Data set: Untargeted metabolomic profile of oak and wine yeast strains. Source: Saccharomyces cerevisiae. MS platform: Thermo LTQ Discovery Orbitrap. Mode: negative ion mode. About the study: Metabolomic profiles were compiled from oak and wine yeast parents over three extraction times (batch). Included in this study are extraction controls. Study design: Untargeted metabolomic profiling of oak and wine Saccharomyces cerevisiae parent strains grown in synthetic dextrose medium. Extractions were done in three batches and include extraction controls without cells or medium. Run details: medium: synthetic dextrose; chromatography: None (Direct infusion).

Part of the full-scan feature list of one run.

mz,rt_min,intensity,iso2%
344.033,0.23,5.8e4,-
326.110,0.23,4.8e4,-
314.989,0.23,4.4e4,-
280.995,0.23,4.0e4,-
201.039,0.23,3.6e4,-
320.988,0.23,3.6e4,-
173.094,0.23,3.6e4,-
367.106,0.23,2.0e6,-
145.062,0.23,1.1e6,-
366.110,0.23,4.6e5,-
131.083,0.23,3.6e5,-
359.120,0.23,3.2e5,-
325.126,0.23,2.1e5,-
247.064,0.23,1.6e5,-
184.002,0.23,1.1e5,-
168.028,0.23,1.1e5,-
307.085,0.23,9.4e4,-
283.030,0.23,8.8e4,-
118.052,0.23,8.8e4,-
156.991,0.23,7.3e4,-
154.063,0.23,6.8e4,-
139.008,0.23,6.7e4,-
303.952,0.23,5.2e4,-
174.078,0.23,5.2e4,-
188.057,0.23,4.8e4,-
456.910,0.23,4.0e4,-
215.033,0.23,4.0e4,-
216.125,0.23,3.9e4,-
238.901,0.23,3.8e4,-
85.011,0.23,2.5e4,-
179.057,0.24,7.2e5,-
141.017,0.24,8.7e4,-
217.012,0.24,4.8e4,-
336.962,0.25,6.8e4,-
196.071,0.25,3.3e4,-
281.108,0.27,7.6e4,-
699.504,0.27,4.1e4,-
228.919,0.28,6.4e4,-
183.018,0.28,5.8e4,-
252.886,0.28,4.4e4,-
216.956,0.28,2.9e4,-
153.017,0.28,6.6e4,-
167.044,0.28,6.2e4,-
174.909,0.28,3.3e4,-
256.855,0.28,3.1e4,-
158.971,0.29,5.0e4,-
680.490,0.30,4.4e4,-
268.860,0.30,4.2e4,-
240.881,0.30,3.8e4,-
783.522,0.32,4.0e4,-
251.097,0.32,3.6e4,-
348.827,0.33,4.3e4,-
346.838,0.34,3.4e4,-
94.981,0.35,2.4e6,-
59.050,0.35,9.9e4,-
196.963,0.35,7.5e4,-
205.053,0.35,5.7e4,-
330.864,0.35,4.3e4,-
200.945,0.36,2.7e4,-
147.068,0.37,3.5e4,-
256.855,0.37,3.4e4,-
316.936,0.37,2.6e4,-
157.064,0.37,1.5e5,-
320.844,0.37,1.1e5,-
270.849,0.37,8.0e4,-
358.800,0.37,6.7e4,-
318.901,0.37,6.3e4,-
230.950,0.37,5.6e4,-
154.916,0.37,5.5e4,-
288.875,0.37,2.7e4,-
94.981,0.38,2.7e6,-
220.888,0.38,7.2e5,-
236.862,0.38,2.4e5,-
173.105,0.38,1.1e5,-
145.099,0.38,6.7e4,-
188.903,0.38,5.6e4,-
159.007,0.39,1.5e5,-
115.017,0.40,1.2e5,-
60.993,0.40,6.2e4,-
195.087,0.40,4.4e4,-
238.860,0.40,4.3e4,-
376.814,0.40,3.7e4,-
276.854,0.41,1.3e5,-
132.937,0.41,4.4e4,-
174.955,0.41,2.5e4,-
160.950,0.41,3.2e5,-
116.960,0.41,2.3e5,-
100.986,0.41,1.3e5,-
354.833,0.41,7.0e4,-
173.958,0.41,4.6e4,-
485.771,0.41,4.3e4,-
211.061,0.41,3.4e4,-
298.865,0.41,2.7e4,-
222.886,0.42,1.1e5,-
198.906,0.42,7.5e4,-
77.970,0.42,5.9e4,-
150.948,0.43,6.0e4,-
317.162,0.43,4.9e4,-
256.873,0.43,3.4e4,-
322.883,0.44,2.5e4,-
342.826,0.47,1.8e5,-
254.875,0.47,1.7e5,-
308.928,0.47,4.9e4,-
360.840,0.47,3.9e4,-
344.824,0.47,3.2e4,-
96.985,0.47,3.1e4,-
248.870,0.49,3.7e4,-
294.897,0.50,3.0e4,-
66.085,0.50,2.3e4,-
382.818,0.50,4.9e4,-
199.171,0.50,2.6e4,-
274.869,0.51,2.7e4,-
321.642,0.54,2.1e4,-
381.232,0.55,3.9e4,-
328.850,0.55,3.0e4,-
216.005,0.55,2.5e4,-
783.519,0.56,3.7e4,-
439.274,0.56,3.5e4,-
699.507,0.57,4.1e4,-
76.963,0.57,2.2e4,-
188.903,0.58,2.3e4,-
299.202,0.59,3.1e4,-
274.881,0.63,2.4e4,-
196.940,0.64,2.9e4,-
219.067,0.67,5.2e4,-
195.875,0.68,6.6e4,-
196.963,0.69,3.3e4,-
